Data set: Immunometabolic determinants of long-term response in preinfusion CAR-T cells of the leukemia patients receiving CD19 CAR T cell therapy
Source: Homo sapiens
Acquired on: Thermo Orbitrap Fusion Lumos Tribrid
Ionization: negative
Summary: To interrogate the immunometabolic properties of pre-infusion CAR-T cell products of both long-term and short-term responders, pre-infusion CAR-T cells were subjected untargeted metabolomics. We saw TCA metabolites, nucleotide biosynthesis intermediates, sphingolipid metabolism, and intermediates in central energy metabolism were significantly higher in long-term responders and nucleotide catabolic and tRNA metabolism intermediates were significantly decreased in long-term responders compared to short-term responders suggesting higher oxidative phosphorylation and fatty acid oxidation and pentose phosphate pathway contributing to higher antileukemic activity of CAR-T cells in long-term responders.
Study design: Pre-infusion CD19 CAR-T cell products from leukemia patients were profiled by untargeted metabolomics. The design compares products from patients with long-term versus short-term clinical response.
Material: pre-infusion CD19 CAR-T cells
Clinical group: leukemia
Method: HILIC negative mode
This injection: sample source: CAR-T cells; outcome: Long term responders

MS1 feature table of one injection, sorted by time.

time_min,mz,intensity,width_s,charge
7.36,122.976,1.2e5,12,-
7.36,235.076,1.0e5,3,-
7.36,579.175,8.4e4,4,-
7.36,135.030,6.3e4,8,-
7.36,232.975,6.2e4,16,-
7.36,259.073,4.4e4,7,-
7.36,286.000,4.2e4,57,-
7.36,113.989,4.1e4,67,-
7.36,335.089,4.0e4,7,-
7.36,377.100,3.9e4,11,-
7.36,211.075,3.2e4,6,-
7.36,474.994,3.1e4,3,-
7.36,743.182,3.0e4,12,-
7.36,141.007,2.7e4,8,-
7.37,295.050,2.6e5,7,1
7.37,411.057,2.2e5,5,1
7.37,333.074,7.0e4,6,-
7.37,661.179,6.6e4,3,-
7.37,402.101,6.4e4,15,-
7.37,103.004,5.8e4,4,-
7.37,453.104,5.5e4,4,-
7.37,202.030,4.6e4,5,-
7.37,202.109,4.2e4,11,-
7.37,202.036,4.1e4,14,-
7.37,89.814,3.6e4,6,-
7.37,475.190,3.3e4,5,-
7.38,91.030,1.3e5,10,-
7.38,202.049,6.8e4,15,-
7.38,267.065,6.1e4,17,-
7.38,287.052,5.8e4,8,-
7.38,489.034,5.0e4,4,-
7.38,250.145,3.8e4,94,-
7.38,211.000,3.8e4,74,-
7.38,317.064,3.7e4,20,-
7.39,127.002,2.3e5,4,-
7.39,202.472,5.4e4,3,-
7.41,112.988,2.9e4,4,-
7.41,141.027,2.8e4,4,-
7.42,215.017,4.6e4,21,-
7.42,442.949,3.8e4,17,-
7.43,358.946,1.8e5,32,1
7.43,276.943,1.6e5,31,-
7.43,236.953,5.7e4,37,-
7.43,125.043,4.6e4,8,-
7.43,202.042,3.3e4,3,-
7.43,518.872,3.1e4,20,-
7.43,419.913,2.6e4,25,-
7.44,418.967,5.4e4,26,-
7.44,157.971,5.3e4,26,-
7.45,119.947,6.8e4,23,-
7.45,190.015,4.0e4,5,-
7.45,266.082,3.2e4,4,-
7.47,248.973,3.1e5,106,-
7.47,440.895,7.7e4,15,1
7.47,202.054,7.2e4,7,-
7.47,108.013,4.6e4,5,-
7.48,129.056,1.6e5,23,-
7.48,300.992,9.6e4,3,-
7.48,279.010,6.9e4,6,-
7.48,500.916,6.1e4,17,-
7.48,360.946,5.1e4,30,-
7.48,478.934,3.9e4,19,-
7.49,121.030,1.5e5,4,-
7.49,257.028,1.5e5,2,-
7.49,176.929,3.3e4,40,-
7.50,336.964,1.0e5,32,1
7.51,358.892,1.0e5,23,-
7.51,201.682,6.3e4,2,-
7.51,496.835,4.5e4,22,-
7.51,578.838,2.6e4,15,-
7.52,73.029,2.5e5,8,-
7.52,418.913,1.3e5,23,-
7.52,133.014,1.1e5,10,-
7.52,202.058,8.6e4,5,-
7.52,175.025,8.5e4,4,-
7.52,199.023,6.7e4,8,-
7.52,496.890,3.9e4,22,-
7.52,556.857,2.8e4,27,-
7.53,139.001,6.0e4,3,-
7.54,115.040,2.1e5,16,-
7.54,436.869,4.7e4,19,-
7.55,141.023,7.9e4,3,-
7.55,141.026,3.2e4,4,-
7.56,202.038,3.0e4,6,-
7.56,94.925,2.6e4,6,-
7.56,202.046,4.1e4,5,-
7.57,99.009,7.9e4,37,-
7.60,396.931,1.2e5,31,1
7.60,202.055,8.0e4,2,-
7.60,202.048,5.2e4,12,-
7.60,202.113,3.5e4,13,-
7.60,202.027,2.9e4,4,-
7.61,91.030,1.4e5,13,-
7.61,212.054,4.2e4,9,-
7.62,115.040,1.9e5,4,-
7.62,232.975,4.8e4,4,-
7.62,170.043,2.7e4,6,-
7.63,73.029,2.0e5,3,-
7.63,130.051,1.2e5,10,-
7.63,88.040,6.8e4,10,-
